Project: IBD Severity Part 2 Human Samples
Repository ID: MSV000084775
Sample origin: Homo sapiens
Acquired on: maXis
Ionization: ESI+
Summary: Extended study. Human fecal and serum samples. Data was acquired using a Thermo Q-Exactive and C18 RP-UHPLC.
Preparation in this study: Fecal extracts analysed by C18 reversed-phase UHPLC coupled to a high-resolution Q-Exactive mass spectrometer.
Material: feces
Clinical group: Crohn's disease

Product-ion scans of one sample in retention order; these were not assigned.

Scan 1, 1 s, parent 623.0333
strong (>30%): 623.0306 540.0055
medium (5-30%): 558.0190 541.0073 477.9876 475.9951 455.9872 415.9714 413.9788 393.9702 351.9585 331.9530
weak (<5%): 478.9905 457.9805

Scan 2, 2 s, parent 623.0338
strong (>30%): 623.0319 540.0056 477.9883
medium (5-30%): 558.0160 541.0082 475.9941 455.9887 415.9712 413.9766 393.9702 351.9593 331.9532
weak (<5%): 457.9806

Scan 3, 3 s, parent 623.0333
strong (>30%): 623.0319 540.0058 477.9888
medium (5-30%): 558.0154 541.0078 475.9931 457.9815 455.9886 415.9707 413.9742 393.9709 351.9591 331.9533
weak (<5%): 478.9819 289.9443

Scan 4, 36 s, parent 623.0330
strong (>30%): 623.0329 540.0065
medium (5-30%): 558.0158 541.0057 477.9913 475.9910 455.9839 415.9676 413.9781 393.9695 331.9534
weak (<5%): 395.9652 351.9582

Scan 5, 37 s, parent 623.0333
strong (>30%): 623.0325 558.0168 540.0061 477.9902
medium (5-30%): 541.0088 475.9940 457.9828 455.9868 415.9719 413.9761 393.9701 331.9556
weak (<5%): 351.9612 329.9563

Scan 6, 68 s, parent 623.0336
strong (>30%): 623.0325 540.0052 477.9869
medium (5-30%): 558.0159 541.0079 475.9926 457.9857 455.9876 415.9706 413.9770 393.9691 353.9566 351.9579 331.9537 289.9410
weak (<5%): 559.0172 478.9850 333.9496

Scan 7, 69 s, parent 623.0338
strong (>30%): 623.0318 558.0160 540.0062 477.9900
medium (5-30%): 541.0087 478.9914 475.9952 455.9872 415.9715 413.9755 393.9681 351.9591 331.9527 289.9409
weak (<5%): 457.9819

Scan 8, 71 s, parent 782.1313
strong (>30%): 144.0789
medium (5-30%): 622.0262 161.1069 157.0830 145.0827
weak (<5%): 623.0291

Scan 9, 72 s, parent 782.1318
strong (>30%): 144.0795
medium (5-30%): 622.0302 161.1054 157.0857 145.0827

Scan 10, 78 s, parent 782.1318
strong (>30%): 161.1065 144.0794
medium (5-30%): 622.0313 145.0836
weak (<5%): 623.0350 162.1097

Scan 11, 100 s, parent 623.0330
strong (>30%): 623.0302 540.0057 477.9878
medium (5-30%): 558.0185 541.0098 475.9968 457.9868 455.9886 415.9734 413.9772 393.9698 351.9584 331.9527
weak (<5%): 478.9925

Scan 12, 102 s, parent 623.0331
strong (>30%): 623.0319 540.0057 477.9897
medium (5-30%): 558.0154 541.0067 475.9919 455.9872 415.9725 413.9763 393.9717 351.9589
weak (<5%): 457.9809 395.9641 331.9526

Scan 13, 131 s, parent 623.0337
strong (>30%): 623.0314 540.0067
medium (5-30%): 558.0168 541.0065 477.9876 475.9944 455.9881 415.9726 413.9756 393.9703 351.9576 331.9543
weak (<5%): 559.0199 478.9810 373.9641 289.9422

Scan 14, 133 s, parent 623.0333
strong (>30%): 623.0322 540.0062
medium (5-30%): 558.0172 541.0102 477.9882 475.9927 457.9811 455.9866 415.9726 413.9744 393.9709 353.9560 331.9531
weak (<5%): 351.9586 289.9420

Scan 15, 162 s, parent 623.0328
strong (>30%): 623.0325 540.0063 477.9900
medium (5-30%): 558.0173 541.0089 475.9941 457.9826 455.9869 415.9703 413.9766 393.9682 353.9562 351.9603 331.9502 289.9412
weak (<5%): 602.0189 287.9453 269.9365

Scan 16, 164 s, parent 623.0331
strong (>30%): 623.0307 558.0167 540.0068 477.9884
medium (5-30%): 541.0085 475.9930 455.9881 415.9742 413.9759 393.9717 351.9590 289.9438
weak (<5%): 559.0185 478.9901 457.9837 331.9572 269.9344

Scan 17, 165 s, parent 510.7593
strong (>30%): 230.1118
medium (5-30%): 493.2375 482.1998 463.1802 454.2028 367.1790 329.1802 325.1788 298.1060 245.1118 231.1141 230.0819 229.1544 215.1389 136.0748 129.1005 110.0691 86.0950

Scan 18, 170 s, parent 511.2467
strong (>30%): 187.1078
medium (5-30%): 458.2312 229.1535 227.0994 215.1399 209.0884 188.1085 136.0737 86.0940 70.0652
weak (<5%): 496.2433 476.2828 430.1995 372.1898 355.1603 295.1611 239.1655 157.0961

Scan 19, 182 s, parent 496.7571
strong (>30%): 227.1751 199.1791 86.0952
medium (5-30%): 495.1962 494.2842 494.2070 488.2505 470.2372 436.1862 410.2371 385.6952 369.1883 355.1553 229.1154 173.1276 159.0880 136.0731 70.0629

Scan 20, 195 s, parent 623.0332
strong (>30%): 623.0314 540.0064 477.9913
medium (5-30%): 558.0150 541.0057 475.9944 455.9869 415.9716 413.9755 393.9691 351.9581 331.9523
weak (<5%): 559.0203 457.9810 353.9542

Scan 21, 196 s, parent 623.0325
strong (>30%): 623.0329 540.0065
medium (5-30%): 558.0173 541.0086 477.9879 475.9948 457.9830 455.9873 415.9727 413.9746 393.9703
weak (<5%): 353.9543

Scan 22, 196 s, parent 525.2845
strong (>30%): 525.2857
medium (5-30%): 522.2636 252.1009 243.1616 237.1233 215.1382 213.1574 167.0851 143.1144 136.0740 129.0991 120.0797
weak (<5%): 480.0015 358.1458 201.1231 132.0980 130.0639 82.0645

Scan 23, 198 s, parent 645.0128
strong (>30%): 645.0128 643.3666 643.3197 642.3790 523.1128 433.2358 405.2404 270.1763 245.1190 229.1535 216.1297 215.1390
medium (5-30%): 627.3244 590.3104 388.1847 279.0897 244.1353 111.0455

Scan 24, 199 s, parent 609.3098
strong (>30%): 609.3115
medium (5-30%): 589.2980 465.1256 339.0676 327.1625 310.1547 303.1486 279.1318 276.1310 195.0775 186.1229 183.1075 136.0726 129.1011 86.0969 84.0789
weak (<5%): 464.1424 185.1015

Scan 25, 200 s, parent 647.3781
strong (>30%): 270.1810 215.1378
medium (5-30%): 644.0043 406.2590 405.2487 331.2034 303.2065 271.1785 245.1106 216.1424 213.1588 193.0933 185.1627 136.0735 120.0796
weak (<5%): 189.1071 186.1662 86.0945

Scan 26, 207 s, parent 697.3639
strong (>30%): 697.3605
weak (<5%): 500.3049 493.7820 442.2288 410.2092 409.1875 385.1879 301.1122 229.1547 215.1398 185.0907 180.0997 166.0849 136.0733 116.0726 99.0434 86.0951 70.0637

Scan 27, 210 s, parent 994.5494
strong (>30%): 994.5458 768.3790
medium (5-30%): 770.3802 769.3781 671.3220
weak (<5%): 771.3911 737.2031 734.4001 537.7639 509.2753 355.1492 324.2260

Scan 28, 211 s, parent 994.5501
strong (>30%): 994.5485 769.3827 768.3808
medium (5-30%): 770.3818
weak (<5%): 771.3802 671.3295

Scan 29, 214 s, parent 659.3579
strong (>30%): 659.3561 229.1536
medium (5-30%): 657.3588 657.2366 650.3536 537.3099 494.2905 493.7973 493.2870 376.2228 333.1392 315.1289 288.1197 246.1127 230.1132 228.0969 175.0712 147.0738

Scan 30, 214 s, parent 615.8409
strong (>30%): 493.2878 229.1530
medium (5-30%): 615.8445 550.2996 536.8018 527.8054 494.2911 493.7890 376.2190 304.0847 303.1724 246.1084 230.1600 227.1735 171.1117 159.0753 131.0811 70.0655

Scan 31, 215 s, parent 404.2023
strong (>30%): 404.2015
medium (5-30%): 180.1018 86.0951 72.0790
weak (<5%): 402.1966 401.6998 347.1671 316.1449 305.1653 167.0710 146.0288 134.0894 123.0770 121.0551

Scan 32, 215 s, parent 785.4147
strong (>30%): 785.4136
medium (5-30%): 215.1362
weak (<5%): 766.1867 656.7075 607.0985 477.2137 133.0853 129.0984

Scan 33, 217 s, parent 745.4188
strong (>30%): 745.4186
medium (5-30%): 633.6653 120.0791
weak (<5%): 613.7070 523.1990 510.0893 468.2046 414.1837 399.1969 398.1199 343.2088 298.1178 284.1009 269.1204 187.1085 137.0810 129.0502 70.0639

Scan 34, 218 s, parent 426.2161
strong (>30%): 426.2150
medium (5-30%): 389.1917 180.1018 86.0958
weak (<5%): 423.7049 423.2075 419.2280 336.0655 311.0805 303.1620 303.1405 299.0789 294.1294 234.2861 201.1234 185.1266 132.0999 129.1006

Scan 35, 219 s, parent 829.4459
strong (>30%): 829.4415
medium (5-30%): 610.0382 205.1335 141.0579

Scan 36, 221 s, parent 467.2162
strong (>30%): 467.2153
medium (5-30%): 404.1541 366.8763 325.1172 302.1430 301.1562 247.0893 245.0972 233.1512 221.1542 156.0756 155.0783 151.0812 138.0879 86.0952 84.0801 72.0785 70.0644

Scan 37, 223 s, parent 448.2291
strong (>30%): 448.2250
medium (5-30%): 446.2218 445.7199 445.2247 409.1573 268.1804 267.1695 251.1472 250.1416 245.1906 219.1480 188.0718 180.1017 166.0850 120.0844
weak (<5%): 331.1614 273.1820 145.1305

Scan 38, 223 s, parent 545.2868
strong (>30%): 545.2852
medium (5-30%): 543.2896 543.2427 542.7757 542.2762 482.2678 439.1481 265.1193 263.1339 230.1562 229.1543 215.1400 180.1010 133.0833 120.0789
weak (<5%): 245.1888 243.1697 121.0839

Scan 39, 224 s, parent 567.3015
strong (>30%): 567.2963
medium (5-30%): 565.2932 564.7920 564.2918
weak (<5%): 564.1461 548.0606 480.1957 414.2107 401.0761 396.1546 306.1532 302.1457 229.1488 214.1159 140.0681 136.0759 133.0844 86.0925

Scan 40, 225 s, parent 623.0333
strong (>30%): 623.0318 558.0140 540.0058 477.9893
medium (5-30%): 541.0095 475.9912 457.9851 455.9884 415.9716 413.9750 393.9709 351.9605 331.9511
weak (<5%): 478.9859 395.9663 290.9249

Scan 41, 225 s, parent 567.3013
strong (>30%): 567.3005
medium (5-30%): 565.2851 564.7901 564.2926 180.1006 89.0630
weak (<5%): 528.6109 514.2537 356.1315 305.0796 303.1653 201.1112 199.1794 177.1107 156.0730 133.0863 124.0740 110.0711

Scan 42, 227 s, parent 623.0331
strong (>30%): 623.0317 540.0060 477.9877
medium (5-30%): 558.0159 541.0079 475.9930 455.9868 415.9716 413.9780 393.9708 351.9598 331.9540
weak (<5%): 478.9860 457.9873 333.9494 289.9434 125.9910

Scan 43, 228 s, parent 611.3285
strong (>30%): 611.3277
medium (5-30%): 609.3085 608.8168 608.3171 133.0862
weak (<5%): 609.3478 609.2146 601.3385 590.3141 539.2451 421.1847 343.1545 303.1677 301.1176 261.1307 221.1415 173.1359 155.0708

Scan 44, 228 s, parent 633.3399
strong (>30%): 633.3385
medium (5-30%): 630.3322 551.2604 509.2081 508.1885 413.1846 352.1361 264.1421 180.1024
weak (<5%): 546.7781 437.2390 419.2457 400.1550 375.2031 303.1732 302.1479 229.1530 229.1224

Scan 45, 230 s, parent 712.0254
strong (>30%): 672.3354 671.8345 482.2046 325.1879 212.1011
medium (5-30%): 709.3190 693.3352 672.8303 586.8008 558.7975 539.2935 502.2650 396.2064 382.2065 382.1613 217.1159 213.0967 156.0726

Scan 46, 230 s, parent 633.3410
strong (>30%): 633.3381
medium (5-30%): 631.8279 631.3361 631.2401 630.8279 630.3261 519.0308 419.2148 393.2036 375.1345 371.2266 302.1435 288.1242 243.1703 147.1136 133.0852 113.0569 89.0564

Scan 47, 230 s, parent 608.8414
strong (>30%): 607.3048 590.2969 133.0845
medium (5-30%): 607.2305 606.3678 606.2397 589.2921 526.2769 477.2381 466.2174 465.2201 464.2219 305.1553 261.1274 259.1183 215.1485 214.1420 155.0638

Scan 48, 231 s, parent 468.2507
strong (>30%): 344.1722
medium (5-30%): 447.0974 345.1745 343.1649 285.1600 156.0771 110.0697
weak (<5%): 286.1569 284.1433 242.1415 180.0963 136.0764

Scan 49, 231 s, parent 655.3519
strong (>30%): 655.3515
medium (5-30%): 653.3461 653.2582 652.8433 652.3475 558.1292 555.6851 426.2756 399.2790 381.2592 349.1794 329.2463 328.2201 327.1977 313.1890 242.1481 183.1188 133.0841

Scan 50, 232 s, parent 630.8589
strong (>30%): 628.2780 506.2259 437.2336 303.1711 287.1497 133.0856
medium (5-30%): 622.3464 481.2803 420.2388 419.2253 399.2722 345.1424 315.0847 213.1213 177.1075 143.1162 140.0728 120.0756

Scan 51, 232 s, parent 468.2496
strong (>30%): 344.1718
medium (5-30%): 345.1736 343.1638 285.1581
weak (<5%): 468.2505 286.1614 156.0764 120.0792

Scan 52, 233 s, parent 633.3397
strong (>30%): 633.3378
medium (5-30%): 630.8328 630.3261 133.0848 89.0592
weak (<5%): 631.2792 595.3207 429.1797 419.2282 386.2101 349.1840 303.1711 287.1437 269.1459 263.1374 229.1525 177.1132 166.0726

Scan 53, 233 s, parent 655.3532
strong (>30%): 655.3500
medium (5-30%): 652.8405 652.3489 133.0851
weak (<5%): 653.3431 653.2903 644.8634 644.3629 565.2719 427.2562 355.0482 343.1749 325.1482 233.1538 177.1137 173.0751 144.0660 89.0585

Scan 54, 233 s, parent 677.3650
strong (>30%): 677.3648
medium (5-30%): 675.3467 675.1947 674.8563 674.3510 674.2994 674.2560 569.1293 428.2346 393.2076 364.2343 358.2096 325.1556 311.0767 302.1472 180.1037 133.0856 89.0576

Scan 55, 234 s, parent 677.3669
strong (>30%): 677.3632
medium (5-30%): 675.3654 675.3051 675.2694 674.8637 674.3640 674.2234 500.8757 380.2445 349.1827 333.0594 327.1981 311.0742 303.1545 244.1303 181.0998 133.0842
weak (<5%): 656.1989

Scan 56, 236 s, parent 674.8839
strong (>30%): 457.2896 358.2140 245.1300 215.1372 133.0832
medium (5-30%): 666.3804 637.2913 622.0232 458.2867 437.2484 359.2174 331.1506 329.1491 326.2472 229.1474 216.1401 177.1035 89.0581

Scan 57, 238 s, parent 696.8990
strong (>30%): 695.3906 695.2914 688.8798 437.2388 393.2168 303.1699 133.0847 89.0574
medium (5-30%): 694.2918 659.2550 514.2869 481.2589 475.1711 243.1315 221.1365 215.1308 180.1009 177.1113

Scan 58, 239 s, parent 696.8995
strong (>30%): 695.2931 693.3564 375.1968 177.1094 133.0844 89.0609
medium (5-30%): 694.3719 688.3872 649.1080 499.7361 463.2523 419.2278 393.1990 371.2242 338.1990 327.2068 269.1524 221.1274

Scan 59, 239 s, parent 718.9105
strong (>30%): 666.3841 355.2665 177.1112 133.0844
medium (5-30%): 716.4310 716.3112 711.3964 710.4000 481.2713 415.2471 373.2827 309.1164 239.1397 229.1523 228.1322 221.1347 131.0687 89.0579

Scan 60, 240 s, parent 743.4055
strong (>30%): 743.4033
medium (5-30%): 741.3919 740.9031 740.3931 732.9153 644.0112 221.1361 133.0830 89.0591
weak (<5%): 719.6647 708.3820 688.1601 641.7235

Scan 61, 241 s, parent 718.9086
strong (>30%): 355.2714 177.1118 133.0831 89.0575
medium (5-30%): 717.2560 715.3161 710.9029 672.1549 545.2302 481.2560 459.2777 415.2497 375.2047 373.2782 305.1573 239.1498 229.1534 129.0514

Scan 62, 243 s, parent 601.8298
strong (>30%): 229.1534
medium (5-30%): 489.2533 360.1943 358.2085 230.1566
weak (<5%): 587.2786 104.0516 70.0637

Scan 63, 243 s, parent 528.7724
strong (>30%): 528.7693
medium (5-30%): 526.2932 503.9304 437.2338 433.2064 422.8509 406.1880 393.2036 355.1006 345.1442 332.2291 331.2203 272.1704 243.1710 227.1772 162.1134 144.0770 89.0578

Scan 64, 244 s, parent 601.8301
strong (>30%): 229.1541
medium (5-30%): 464.2183 360.1963 358.2149 254.1388 253.1291 230.1574 215.1393 104.0516 70.0635
weak (<5%): 600.2881 587.2743 463.2079 301.1496 279.1444 257.1276 197.1242 120.0831

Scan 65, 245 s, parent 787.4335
strong (>30%): 787.4274
medium (5-30%): 785.6001 785.3995 785.3339 784.9292 784.4224 762.2754 739.3074 719.2399 478.1935 303.1676 199.1244 133.0845 91.0781 89.0592

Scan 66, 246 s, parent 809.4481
strong (>30%): 809.4417
medium (5-30%): 807.4578 806.9322 806.4251 798.4494 644.0311 505.2099 424.1361 422.0568 133.0857

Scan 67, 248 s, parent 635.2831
strong (>30%): 635.2846 512.2131 387.1278
medium (5-30%): 629.2653 592.3155 591.3040 514.2133 513.2128 468.2281 389.1384 388.1343 347.1309 345.1554 344.1696 343.1679 343.1358 224.0673 180.0997

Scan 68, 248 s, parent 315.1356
strong (>30%): 126.0894 125.0821 124.0750 110.0592
medium (5-30%): 262.1034 236.0534 205.0806
weak (<5%): 310.1030 257.1292 248.9018 229.1448 200.0540 199.0583 196.0826 144.0967 111.0711 96.0800 81.0699

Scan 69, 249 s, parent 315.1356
strong (>30%): 126.0887 125.0824 124.0743 110.0591
medium (5-30%): 313.1479 301.1254 271.1129 262.1037 255.2088 255.1044 241.0792 185.1304 162.0986 137.0727 127.0893

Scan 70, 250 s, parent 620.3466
strong (>30%): 558.0150 540.0068 477.9899
medium (5-30%): 559.0265 541.0089 475.9909 457.9832 455.9897 415.9745 413.9744 393.9689 351.9554 331.9499 290.9243 289.9410 229.1529
weak (<5%): 478.9860 353.9532

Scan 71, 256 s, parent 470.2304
strong (>30%): 345.1436
medium (5-30%): 347.1534 346.1498 124.0739
weak (<5%): 468.2745 397.2165 345.4111 343.1619 299.1344 285.1189 263.1198 256.1089 205.1560 183.1501 180.0966 161.0937 125.0757 121.0630

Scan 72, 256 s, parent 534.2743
strong (>30%): 483.2623 465.2533 447.2396 429.2298 411.2201
medium (5-30%): 512.2579 511.2617 493.2401 484.2673 481.2397 466.2561 448.2435 430.2346 412.2236 393.2071 180.1022
weak (<5%): 449.2424 413.2148

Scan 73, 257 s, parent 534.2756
strong (>30%): 483.2644 465.2535 447.2406 429.2304 411.2206
medium (5-30%): 511.2600 501.3667 493.2496 484.2641 483.3587 466.2573 448.2424 430.2357 412.2225 393.2140 337.2545 147.1124 129.1013

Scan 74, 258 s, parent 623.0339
strong (>30%): 623.0312 558.0167 540.0068 477.9889
medium (5-30%): 541.0069 475.9936 457.9871 455.9874 415.9718 413.9735 393.9696 373.1730 351.9593 331.9510 125.9906
weak (<5%): 395.9662 391.9719 329.9547
